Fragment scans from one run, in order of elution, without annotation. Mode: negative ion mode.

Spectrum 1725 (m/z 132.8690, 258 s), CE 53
{68.996, 999}
{132.869, 406}
{112.987, 237}
{91.991, 202}
{50.979, 85}
{106.942, 74}

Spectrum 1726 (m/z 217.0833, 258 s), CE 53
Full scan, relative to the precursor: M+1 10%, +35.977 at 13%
{101.073, 999}
{169.144, 719}
{207.098, 599}
{162.095, 583}
{62.991, 562}
{180.134, 534}
{124.927, 533}
{66.972, 484}

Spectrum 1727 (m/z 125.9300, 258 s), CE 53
{125.930, 999}
{121.932, 446}
{120.075, 373}
{117.096, 354}

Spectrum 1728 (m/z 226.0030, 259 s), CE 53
{79.958, 999}
{80.966, 594}
{91.994, 484}
{91.989, 410}
{175.911, 383}
{135.932, 325}

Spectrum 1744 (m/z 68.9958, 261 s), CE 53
{50.937, 999}
{51.198, 933}
{66.274, 900}
{51.426, 891}
{50.614, 772}

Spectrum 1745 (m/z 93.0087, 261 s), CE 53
{93.010, 999}
{65.015, 725}
{65.999, 223}
{60.012, 222}
{89.885, 214}

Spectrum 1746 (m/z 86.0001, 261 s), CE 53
{86.000, 999}
{66.937, 88}
{79.619, 76}
{77.339, 72}
{53.077, 70}
{77.225, 65}
{52.668, 60}

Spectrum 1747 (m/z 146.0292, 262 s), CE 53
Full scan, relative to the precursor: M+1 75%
{91.991, 999}
{139.799, 226}
{103.283, 188}
{71.537, 188}

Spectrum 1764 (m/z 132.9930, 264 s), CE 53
{68.996, 999}
{112.987, 222}
{110.071, 78}
{63.953, 68}
{59.952, 65}
{51.015, 59}

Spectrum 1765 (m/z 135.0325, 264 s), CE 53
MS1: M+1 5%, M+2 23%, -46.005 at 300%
{92.026, 999}
{135.033, 685}
{65.015, 432}
{66.010, 169}
{89.025, 80}
{106.030, 43}
{133.017, 25}
{64.007, 24}
{94.088, 15}
{68.025, 14}
{75.927, 14}
{79.873, 14}

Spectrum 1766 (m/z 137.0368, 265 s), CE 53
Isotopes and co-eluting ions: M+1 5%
{93.047, 999}
{66.035, 175}
{56.950, 72}

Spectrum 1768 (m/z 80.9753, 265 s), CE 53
{71.201, 999}
{73.708, 905}
{64.454, 879}
{59.471, 832}

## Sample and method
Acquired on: Thermo Q Exactive Orbitrap
Run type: pooled QC
This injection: sample source: Quality Control; treatment group: Quality Control; material: Duodenum; chromatography: HILIC; Merck SeQuant ZIC-HILIC (150 x 2.1 mm, 5 µm)
Title: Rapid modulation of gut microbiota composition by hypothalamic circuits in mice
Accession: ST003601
